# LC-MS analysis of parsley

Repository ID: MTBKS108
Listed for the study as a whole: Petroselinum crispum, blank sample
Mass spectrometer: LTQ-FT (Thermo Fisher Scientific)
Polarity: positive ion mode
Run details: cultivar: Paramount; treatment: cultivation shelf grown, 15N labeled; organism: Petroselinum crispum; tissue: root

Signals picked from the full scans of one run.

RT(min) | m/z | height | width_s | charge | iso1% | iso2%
9.54 | 267.0129 | 1.5e5 | 17 | 1 | 12 | -
9.54 | 614.3158 | 1.2e5 | 6 | - | - | -
9.56 | 241.9992 | 2.1e5 | 26 | - | - | -
9.59 | 614.3050 | 1.4e5 | 12 | - | - | -
9.66 | 266.0163 | 1.7e5 | 15 | - | - | -
9.70 | 552.8606 | 1.9e5 | 6 | - | - | -
9.75 | 267.0130 | 1.9e5 | 14 | - | - | -
9.86 | 614.2884 | 2.1e5 | 14 | - | - | -
9.86 | 552.8642 | 1.8e5 | 15 | - | - | -
9.91 | 241.9995 | 3.1e5 | 23 | - | - | -
9.95 | 425.9523 | 2.3e5 | 46 | - | - | -
9.98 | 267.0131 | 2.5e5 | 13 | 1 | 12 | -
10.00 | 614.2742 | 2.5e5 | 9 | - | - | -
10.00 | 266.0177 | 1.9e5 | 8 | - | - | -
10.02 | 424.9554 | 2.2e5 | 46 | - | - | -
10.02 | 691.0485 | 1.9e5 | 13 | - | - | -
10.04 | 789.7939 | 1.3e5 | 26 | - | - | -
10.06 | 552.8663 | 2.3e5 | 8 | - | - | -
10.06 | 640.8808 | 2.1e5 | 37 | - | - | -
10.06 | 192.0617 | 1.2e5 | 41 | - | - | -
10.09 | 638.8840 | 3.0e5 | 37 | - | - | -
10.09 | 614.3001 | 2.8e5 | 9 | - | - | -
10.09 | 502.6157 | 1.5e5 | 9 | - | - | -
10.09 | 673.2216 | 1.4e5 | 46 | - | - | -
10.09 | 518.4640 | 1.3e5 | 49 | - | - | -
10.11 | 265.0155 | 9.2e5 | 46 | 1 | 22 | 26
10.11 | 537.9350 | 1.8e5 | 47 | - | - | -
10.11 | 641.8822 | 1.6e5 | 37 | - | - | -
10.16 | 423.9547 | 4.6e5 | 44 | - | - | -
10.16 | 964.8259 | 2.3e5 | 43 | - | - | -
10.16 | 639.8847 | 2.2e5 | 40 | - | - | -
10.16 | 516.9739 | 1.8e5 | 44 | - | - | -
10.16 | 561.1962 | 1.6e5 | 43 | - | - | -
10.18 | 241.9996 | 3.5e5 | 12 | 1 | 28 | 33
10.18 | 614.2820 | 2.8e5 | 7 | - | - | -
10.18 | 691.0634 | 2.3e5 | 7 | - | - | -
10.18 | 962.2451 | 2.2e5 | 44 | - | - | -
10.18 | 517.7179 | 2.2e5 | 46 | - | - | -
10.18 | 562.9526 | 2.1e5 | 44 | - | - | -
10.18 | 519.2122 | 2.0e5 | 44 | - | - | -
10.18 | 843.0973 | 2.0e5 | 43 | - | - | -
10.18 | 750.2048 | 2.0e5 | 43 | - | - | -
10.18 | 967.4205 | 2.0e5 | 43 | - | - | -
10.18 | 614.7407 | 1.8e5 | 43 | - | - | -
10.18 | 959.6780 | 1.7e5 | 43 | - | - | -
10.18 | 1120.6113 | 1.7e5 | 33 | - | - | -
10.18 | 562.0731 | 1.6e5 | 44 | - | - | -
10.18 | 1124.1132 | 1.6e5 | 44 | - | - | -
10.18 | 747.0890 | 1.6e5 | 44 | - | - | -
10.18 | 748.6436 | 1.5e5 | 43 | - | - | -
10.18 | 502.5977 | 1.5e5 | 7 | - | - | -
10.18 | 677.0223 | 1.5e5 | 44 | - | - | -
10.18 | 560.3221 | 1.5e5 | 43 | - | - | -
10.18 | 1122.3598 | 1.4e5 | 31 | - | - | -
10.18 | 612.6468 | 1.4e5 | 43 | - | - | -
10.18 | 675.7507 | 1.4e5 | 46 | - | - | -
10.18 | 1127.6369 | 1.3e5 | 33 | - | - | -
10.20 | 691.0706 | 2.2e5 | 21 | - | - | -
10.20 | 192.0617 | 1.4e5 | 7 | - | - | -
10.20 | 538.9355 | 1.3e5 | 47 | - | - | -
10.22 | 552.8448 | 1.3e5 | 11 | - | - | -
10.95 | 296.8037 | 1.8e5 | 16 | - | - | -
10.95 | 622.6318 | 1.2e5 | 16 | 1 | 15 | 56
10.98 | 380.7650 | 1.9e5 | 18 | - | - | -
10.98 | 364.7911 | 1.2e5 | 19 | - | - | -
11.00 | 464.7265 | 1.4e5 | 18 | - | - | -
11.02 | 616.6756 | 1.4e5 | 16 | - | - | -
11.02 | 548.6879 | 1.3e5 | 16 | - | - | -
11.07 | 292.8453 | 1.3e5 | 7 | - | - | -
11.12 | 358.8347 | 1.6e5 | 16 | - | - | -
11.17 | 594.7451 | 1.8e5 | 16 | - | - | -
11.17 | 274.8733 | 1.5e5 | 18 | - | - | -
11.17 | 528.7559 | 1.2e5 | 16 | - | - | -
11.19 | 610.7193 | 2.9e5 | 16 | 1 | 10 | 57
11.19 | 526.7577 | 2.9e5 | 16 | - | - | -
11.19 | 694.6805 | 2.8e5 | 15 | 1 | 21 | 61
11.19 | 778.6420 | 2.1e5 | 13 | 1 | 22 | 58
11.19 | 678.7069 | 2.0e5 | 16 | - | - | -
11.19 | 762.6683 | 1.8e5 | 16 | - | - | -
11.19 | 376.8068 | 1.8e5 | 20 | - | - | -
11.19 | 846.6306 | 1.4e5 | 15 | 1 | 34 | 88
11.19 | 614.3073 | 1.3e5 | 26 | - | - | -
11.22 | 290.8472 | 7.2e5 | 23 | 1 | 3 | 22
11.22 | 458.7700 | 5.4e5 | 20 | 1 | 5 | 40
11.22 | 542.7316 | 5.4e5 | 20 | 1 | 7 | 50
11.22 | 626.6929 | 4.2e5 | 19 | 1 | 6 | 54
11.22 | 710.6547 | 3.1e5 | 15 | 1 | 16 | 65
11.22 | 442.7962 | 2.5e5 | 16 | - | - | -
11.22 | 794.6164 | 2.4e5 | 15 | 1 | 12 | 71
11.22 | 862.6040 | 2.1e5 | 13 | 1 | 24 | 54
11.22 | 878.5779 | 1.6e5 | 15 | 1 | 20 | 102
11.22 | 510.7838 | 1.5e5 | 16 | - | - | -
11.24 | 374.8086 | 4.4e5 | 22 | - | - | -
11.24 | 206.8860 | 2.0e5 | 23 | - | - | -
11.32 | 800.5824 | 1.6e5 | 12 | 1 | 20 | 78
11.32 | 884.5430 | 1.4e5 | 12 | - | - | -
11.32 | 614.2880 | 1.4e5 | 7 | - | - | -
11.34 | 380.7745 | 2.6e5 | 12 | - | - | -
11.34 | 684.6306 | 1.7e5 | 10 | - | - | -
11.34 | 768.5920 | 1.4e5 | 10 | - | - | -
